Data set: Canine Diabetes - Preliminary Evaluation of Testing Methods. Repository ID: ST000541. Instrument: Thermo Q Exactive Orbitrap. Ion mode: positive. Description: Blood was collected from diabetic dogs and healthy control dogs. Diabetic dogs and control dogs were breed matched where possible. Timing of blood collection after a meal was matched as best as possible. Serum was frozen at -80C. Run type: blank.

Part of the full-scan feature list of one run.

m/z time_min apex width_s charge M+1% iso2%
218.050 12.78 6.9e4 3 - - -
92.006 12.79 8.0e4 4 - - -
528.308 12.79 6.8e4 4 - - -
70.991 12.79 1.3e5 15 - - -
83.517 12.79 1.1e5 21 - - -
111.986 12.80 7.0e4 3 - - -
183.174 12.81 1.3e5 6 1 12 -
102.065 12.81 6.8e4 6 - - -
84.064 12.82 3.6e5 1 - - -
143.106 12.82 1.0e5 8 - - -
111.050 12.83 1.8e5 2 - - -
92.503 12.83 1.7e5 3 - - -
112.049 12.83 7.8e4 2 - - -
89.008 12.84 4.6e5 2 - - -
82.022 12.84 2.4e5 2 - - -
111.054 12.84 9.9e4 4 - - -
92.006 12.84 7.2e4 4 - - -
249.182 12.84 1.5e5 2 - - -
214.252 12.84 1.3e5 4 - - -
227.200 12.84 2.0e5 3 - - -
110.989 12.84 1.9e5 5 - - -
102.006 12.84 1.3e5 5 - - -
88.509 12.84 1.3e5 2 - - -
111.986 12.85 7.3e4 2 - - -
102.065 12.85 6.7e4 2 - - -
109.989 12.85 6.5e4 2 - - -
338.290 12.86 8.4e4 3 - - -
177.113 12.86 6.5e4 4 - - -
102.061 12.87 1.3e5 10 - - -
227.127 12.87 7.4e4 3 - - -
227.164 12.87 7.7e4 3 - - -
112.050 12.87 7.0e4 2 - - -
99.014 12.88 1.9e5 13 - - -
199.169 12.88 2.0e5 10 - - -
92.503 12.88 1.9e5 4 - - -
110.989 12.88 1.8e5 3 - - -
572.436 12.88 7.6e4 6 - - -
111.986 12.88 6.8e4 3 - - -
277.237 12.88 1.8e5 2 - - -
251.163 12.89 2.4e5 2 1 17 -
294.263 12.89 2.4e5 2 1 18 -
88.509 12.89 1.1e5 4 - - -
92.006 12.89 7.4e4 1 - - -
258.279 12.89 7.2e4 2 - - -
82.022 12.89 2.3e5 3 - - -
299.219 12.89 2.2e5 2 1 18 -
90.009 12.90 1.4e5 17 - - -
92.006 12.90 6.8e4 3 - - -
167.107 12.90 6.7e4 3 - - -
183.988 12.90 6.6e4 34 - - -
70.012 12.90 2.5e5 2 - - -
396.331 12.90 2.1e5 3 - - -
528.410 12.90 1.4e5 5 - - -
84.058 12.91 6.7e4 3 - - -
89.008 12.91 4.9e5 1 - - -
92.503 12.91 2.1e5 5 - - -
110.990 12.93 1.8e5 2 - - -
265.179 12.93 1.3e5 3 - - -
185.153 12.94 3.0e5 6 - - -
70.012 12.94 2.3e5 2 - - -
198.624 12.94 7.6e4 3 - - -
282.250 12.94 1.6e5 2 - - -
84.058 12.94 6.9e4 3 - - -
84.064 12.95 4.5e5 13 - - -
229.121 12.95 2.4e5 2 2 26 -
227.124 12.95 1.6e5 2 - - -
263.236 12.95 9.7e4 2 - - -
226.625 12.95 9.1e4 2 - - -
233.211 12.95 2.9e5 2 1 18 -
484.384 12.95 2.4e5 5 1 27 -
339.250 12.95 2.4e5 2 1 22 -
255.192 12.95 4.4e5 2 1 15 -
335.278 12.95 1.1e5 3 1 28 -
414.214 12.95 9.6e4 2 - - -
167.143 12.95 9.2e4 4 - - -
230.247 12.95 6.8e4 3 - - -
91.008 12.96 2.7e5 14 - - -
357.260 12.96 1.0e5 4 - - -
92.006 12.96 7.1e4 1 - - -
70.012 12.96 2.4e5 3 - - -
112.051 12.96 7.3e4 2 - - -
92.006 12.98 8.0e4 2 - - -
215.164 12.98 6.5e4 3 - - -
88.509 12.98 1.1e5 6 - - -
266.937 12.99 7.3e4 43 - - -
233.189 12.99 3.9e5 2 1 18 -
84.058 13.00 6.7e4 2 - - -
440.357 13.00 3.4e5 9 1 27 -
425.279 13.00 7.4e4 5 - - -
91.008 13.00 2.5e5 3 - - -
227.200 13.00 1.1e5 3 - - -
91.024 13.00 7.6e4 4 - - -
110.990 13.01 2.2e5 6 - - -
111.987 13.01 8.1e4 8 - - -
445.313 13.01 6.9e4 6 - - -
92.503 13.01 1.8e5 2 - - -
88.509 13.01 9.7e4 1 - - -
91.008 13.02 2.3e5 5 - - -
112.049 13.02 8.6e4 4 - - -
92.006 13.02 8.2e4 2 - - -
70.991 13.03 1.0e5 2 - - -
259.190 13.03 2.8e5 2 1 19 -
401.287 13.03 1.8e5 6 - - -
379.304 13.03 8.4e4 6 - - -
223.169 13.03 7.1e4 19 - - -
92.503 13.04 1.8e5 2 - - -
101.011 13.04 7.2e4 2 - - -
102.061 13.04 1.1e5 4 - - -
90.008 13.04 9.1e4 3 - - -
197.190 13.05 2.4e5 10 - - -
111.051 13.05 1.9e5 4 - - -
396.331 13.05 4.6e5 6 1 23 -
307.187 13.05 8.4e4 21 - - -
99.014 13.05 1.7e5 2 - - -
84.064 13.06 3.9e5 1 - - -
269.208 13.06 1.1e5 4 - - -
92.503 13.06 2.0e5 3 - - -
110.989 13.07 2.2e5 5 - - -
102.006 13.07 1.1e5 2 - - -
99.014 13.07 2.0e5 8 - - -
84.064 13.07 4.0e5 1 - - -
97.076 13.07 2.6e5 39 - - -
70.991 13.09 1.4e5 3 - - -
90.008 13.09 1.1e5 5 - - -
92.006 13.09 1.0e5 4 - - -
112.049 13.09 8.9e4 7 - - -
357.260 13.10 2.4e5 6 - - -
82.022 13.10 2.1e5 3 - - -
70.012 13.10 2.0e5 8 - - -
528.410 13.10 6.7e4 3 - - -
335.278 13.10 2.3e5 5 1 20 -
102.007 13.10 1.0e5 1 - - -
213.184 13.11 1.5e5 4 - - -
217.122 13.12 1.4e5 5 - - -
88.509 13.12 1.2e5 3 - - -
102.062 13.12 1.0e5 5 - - -
194.005 13.12 6.5e4 12 - - -
84.064 13.13 4.4e5 4 - - -
92.006 13.13 8.1e4 2 - - -
197.153 13.13 2.3e5 3 1 14 -
82.022 13.13 2.3e5 5 - - -
317.172 13.13 7.6e4 2 - - -
208.098 13.13 7.0e4 3 - - -
126.972 13.13 6.9e4 30 - - -
92.503 13.13 2.1e5 3 - - -
295.190 13.14 4.2e5 3 1 17 -
313.234 13.14 4.1e5 6 1 19 -
91.008 13.14 2.4e5 2 - - -
111.051 13.14 2.0e5 7 - - -
77.999 13.14 1.4e5 63 - - -
484.384 13.14 1.2e5 3 - - -
308.279 13.15 4.6e5 6 1 19 -
291.252 13.15 3.0e5 5 - - -
84.064 13.15 4.5e5 1 - - -
88.509 13.15 1.1e5 3 - - -
224.011 13.15 7.5e4 10 - - -
102.006 13.15 1.1e5 2 - - -
102.065 13.16 7.0e4 2 - - -
92.006 13.17 9.3e4 2 - - -
110.897 13.17 8.0e4 2 - - -
70.991 13.17 1.3e5 3 - - -
102.061 13.17 1.0e5 7 - - -
111.144 13.17 6.7e4 1 - - -
424.777 13.18 1.1e5 9 - - -
353.309 13.18 8.5e4 3 - - -
432.762 13.18 8.0e4 3 - - -
440.358 13.18 2.0e5 3 - - -
84.064 13.19 4.3e5 2 - - -
92.503 13.19 2.2e5 8 - - -
91.008 13.20 2.3e5 4 - - -
88.509 13.20 1.2e5 2 - - -
70.991 13.20 1.2e5 1 - - -
78.999 13.20 1.0e5 30 - - -
117.028 13.20 6.7e4 20 - - -
253.179 13.20 8.0e4 3 - - -
111.142 13.20 7.3e4 4 - - -
247.226 13.21 1.2e5 5 - - -
269.208 13.21 2.0e5 6 1 17 -
92.006 13.21 8.5e4 3 - - -
112.049 13.21 8.7e4 4 - - -
102.066 13.21 7.3e4 2 - - -
199.169 13.22 4.1e5 3 1 13 -
91.008 13.22 2.5e5 4 - - -
84.064 13.22 4.1e5 1 - - -
70.012 13.22 1.9e5 1 - - -
410.761 13.23 1.4e5 79 - - -
111.054 13.23 1.0e5 1 - - -
115.964 13.23 8.8e4 154 - - -
397.334 13.23 7.1e4 3 - - -
111.987 13.23 8.7e4 11 - - -
93.503 13.23 7.7e4 24 - - -
401.287 13.23 1.1e5 3 1 24 -
90.009 13.23 1.1e5 12 - - -
417.168 13.23 7.0e4 2 - - -
396.331 13.24 2.6e5 3 - - -
111.051 13.24 2.1e5 3 - - -
115.075 13.24 8.9e4 4 - - -
84.064 13.25 4.5e5 3 - - -
114.516 13.25 1.2e5 73 - - -
133.076 13.25 7.2e4 3 - - -
70.012 13.26 1.8e5 6 - - -
82.022 13.26 1.6e5 7 - - -
111.054 13.26 1.1e5 1 - - -
255.231 13.26 1.0e5 3 - - -
315.253 13.26 7.1e4 2 - - -
297.242 13.27 6.6e4 3 - - -
259.190 13.28 9.2e4 2 - - -
267.172 13.28 6.9e4 2 - - -
102.065 13.28 6.8e4 3 - - -
102.061 13.29 9.2e4 17 - - -
92.006 13.29 9.0e4 5 - - -
225.184 13.29 6.9e4 8 - - -
357.260 13.29 1.4e5 3 1 23 -
88.509 13.29 1.1e5 2 - - -
91.008 13.30 2.5e5 4 - - -
99.014 13.30 1.8e5 4 - - -
335.278 13.30 1.4e5 3 - - -
352.306 13.30 2.8e5 3 1 24 -
110.989 13.30 2.2e5 4 - - -
398.761 13.30 7.0e4 3 - - -
172.990 13.31 7.3e4 5 - - -
84.064 13.31 4.0e5 3 - - -
111.051 13.31 2.1e5 1 - - -
112.049 13.31 9.0e4 4 - - -
92.503 13.32 2.2e5 8 - - -
322.271 13.32 8.3e4 2 - - -
88.509 13.32 1.1e5 5 - - -
92.006 13.33 9.8e4 4 - - -
101.011 13.33 6.9e4 2 - - -
221.117 13.33 9.8e4 3 - - -
291.252 13.34 1.8e5 4 1 17 -
383.167 13.34 9.2e4 3 - - -
308.279 13.34 2.9e5 4 1 19 -
313.234 13.34 2.5e5 4 - - -
311.125 13.34 1.2e5 2 - - -
108.056 13.35 8.0e4 11 - - -
267.171 13.35 3.8e5 2 1 11 -
184.485 13.35 1.2e5 67 - - -
97.514 13.35 2.5e5 18 - - -
111.054 13.35 1.1e5 2 - - -
99.014 13.36 2.0e5 3 - - -
116.524 13.36 3.4e5 102 - - -
411.263 13.36 6.7e4 2 - - -
174.957 13.36 1.1e5 139 - - -
97.076 13.37 2.5e5 9 - - -
84.058 13.37 7.7e4 20 - - -
258.278 13.37 2.2e5 3 1 19 -
90.008 13.37 1.0e5 9 - - -
194.005 13.37 7.6e4 2 - - -
440.357 13.37 7.3e4 3 - - -
82.022 13.37 1.6e5 15 - - -
110.989 13.38 2.3e5 14 - - -
84.058 13.38 9.1e4 2 - - -
180.989 13.38 8.4e4 106 - - -
84.064 13.38 4.7e5 5 - - -
149.059 13.38 9.0e4 2 - - -
352.289 13.39 8.4e4 10 - - -
200.200 13.39 2.1e5 2 1 17 -
91.008 13.39 3.0e5 5 - - -
91.027 13.40 2.0e5 14 - - -
70.991 13.40 1.6e5 13 - - -
92.006 13.40 6.7e4 1 - - -
130.533 13.41 1.5e5 85 - - -
92.006 13.41 8.2e4 1 - - -
102.009 13.42 7.3e4 10 - - -
92.503 13.43 2.1e5 1 - - -
401.287 13.43 7.2e4 3 - - -
396.331 13.44 2.2e5 3 - - -
247.226 13.44 9.3e4 5 - - -
92.006 13.44 8.1e4 1 - - -
269.208 13.45 1.6e5 6 - - -
394.328 13.45 1.1e5 2 1 32 -
178.990 13.45 8.6e4 91 - - -
99.014 13.46 2.1e5 10 - - -
372.346 13.46 8.0e4 2 - - -
84.058 13.46 7.3e4 5 - - -
91.008 13.48 2.6e5 5 - - -
92.006 13.48 1.0e5 2 - - -
111.143 13.48 6.6e4 1 - - -
176.953 13.48 6.9e4 94 - - -
181.988 13.49 4.0e5 255 - - -
102.062 13.49 7.2e4 17 - - -
211.169 13.49 1.0e5 5 - - -
111.054 13.49 1.4e5 2 - - -
355.224 13.49 1.1e5 2 - - -
335.278 13.50 4.9e5 2 1 25 -
131.022 13.50 1.5e5 90 - - -
158.986 13.50 1.6e5 153 - - -
249.184 13.50 1.1e5 3 - - -
92.006 13.50 1.0e5 6 - - -
91.008 13.51 2.9e5 3 - - -
88.509 13.51 1.2e5 9 - - -
84.058 13.51 7.3e4 1 - - -
97.514 13.51 2.2e5 6 - - -
193.504 13.51 2.1e5 95 - - -
400.764 13.51 7.5e4 8 - - -
108.023 13.52 2.0e5 79 - - -
70.991 13.52 1.5e5 3 - - -
207.501 13.52 9.2e4 45 - - -
167.033 13.53 3.9e5 2 - - -
84.058 13.53 7.0e4 2 - - -
149.023 13.53 4.7e5 2 1 8 -
91.008 13.53 2.5e5 1 - - -
282.279 13.54 1.6e5 2 - - -
322.271 13.54 1.3e5 2 1 24 -
300.289 13.54 9.9e4 3 - - -
336.310 13.54 9.3e4 3 - - -
197.190 13.54 8.8e4 4 - - -
97.076 13.54 2.5e5 19 - - -
322.294 13.54 9.0e4 3 - - -
151.097 13.54 7.0e4 2 - - -
225.148 13.55 1.1e5 3 - - -
337.104 13.55 3.3e5 2 1 23 -
292.255 13.55 1.5e5 3 - - -
110.990 13.56 2.7e5 29 - - -
111.142 13.56 9.3e4 2 - - -
110.897 13.56 8.0e4 2 - - -
149.059 13.56 1.4e5 2 - - -
84.058 13.56 7.8e4 2 - - -
125.529 13.56 2.0e5 87 - - -
119.013 13.56 1.9e5 102 - - -
110.899 13.56 7.8e4 3 - - -
229.143 13.57 9.6e4 2 - - -
366.321 13.57 8.1e4 5 - - -
167.998 13.58 1.9e5 115 - - -
92.006 13.58 1.0e5 4 - - -
217.979 13.58 7.5e4 13 - - -
92.503 13.58 2.6e5 20 - - -
202.509 13.58 1.2e5 35 - - -
499.314 13.58 1.1e5 2 - - -
93.503 13.58 9.9e4 21 - - -
430.292 13.59 1.7e5 3 1 24 -
181.158 13.59 1.5e5 3 - - -
196.493 13.59 1.2e5 36 - - -
91.008 13.59 3.1e5 4 - - -
248.601 13.59 1.4e5 2 2 29 -
457.303 13.59 1.4e5 2 1 20 -
88.509 13.59 9.7e4 1 - - -
239.615 13.59 9.7e4 2 - - -
343.787 13.59 9.5e4 17 - - -
819.475 13.59 8.7e4 1 1 41 -
84.058 13.59 8.4e4 2 - - -
261.465 13.59 7.1e4 5 - - -
269.115 13.59 1.2e5 2 - - -
271.226 13.60 9.0e4 2 - - -
99.014 13.60 2.0e5 24 - - -
90.009 13.62 1.0e5 9 - - -
91.006 13.62 1.1e5 6 - - -
264.253 13.62 1.2e5 2 - - -
269.208 13.63 4.4e5 2 1 14 -
247.226 13.63 3.7e5 3 1 16 -
111.142 13.63 9.3e4 2 - - -
84.058 13.63 8.1e4 4 - - -
97.514 13.64 2.2e5 45 - - -
92.006 13.64 8.8e4 1 - - -
102.055 13.64 6.9e4 4 - - -
113.518 13.65 4.8e5 258 - - -
111.054 13.65 1.3e5 8 - - -
82.022 13.65 1.2e5 8 - - -
153.127 13.66 7.0e4 4 - - -
91.008 13.66 3.1e5 6 - - -
70.012 13.66 1.3e5 10 - - -
394.329 13.66 6.6e4 3 - - -
70.991 13.67 1.5e5 9 - - -
240.231 13.67 1.4e5 12 - - -
251.127 13.67 8.5e4 3 - - -
282.278 13.68 1.7e5 2 1 25 -
322.271 13.68 1.2e5 3 - - -
300.289 13.68 7.4e4 3 - - -
92.006 13.68 1.0e5 2 - - -
101.012 13.68 7.0e4 3 - - -
111.053 13.69 1.9e5 1 - - -
70.991 13.69 1.6e5 3 - - -
90.008 13.69 8.8e4 2 - - -
74.060 13.70 3.9e5 54 - - -
91.008 13.70 2.7e5 3 - - -
211.205 13.71 1.0e5 7 - - -
149.988 13.71 9.9e4 80 - - -
88.509 13.71 1.0e5 12 - - -
271.226 13.71 7.8e4 8 - - -
92.006 13.72 1.2e5 4 - - -
84.058 13.73 8.8e4 4 - - -
101.509 13.73 1.4e5 126 - - -
354.931 13.73 9.0e4 63 - - -
258.279 13.74 7.7e4 4 - - -
119.025 13.74 1.7e5 126 - - -
111.053 13.75 2.2e5 1 - - -
322.294 13.76 8.0e4 2 - - -
196.993 13.76 8.5e4 57 - - -
223.988 13.77 4.8e5 177 - - -
156.990 13.77 3.8e5 298 - - -
70.991 13.77 1.5e5 4 - - -
255.231 13.77 9.7e4 2 - - -
137.037 13.77 8.7e4 73 - - -
391.283 13.77 7.6e4 45 - - -
272.294 13.77 6.7e4 3 - - -
316.320 13.77 1.7e5 3 1 22 -
325.142 13.77 1.3e5 2 1 21 -
256.263 13.77 8.3e4 4 - - -
77.500 13.77 6.6e4 11 - - -
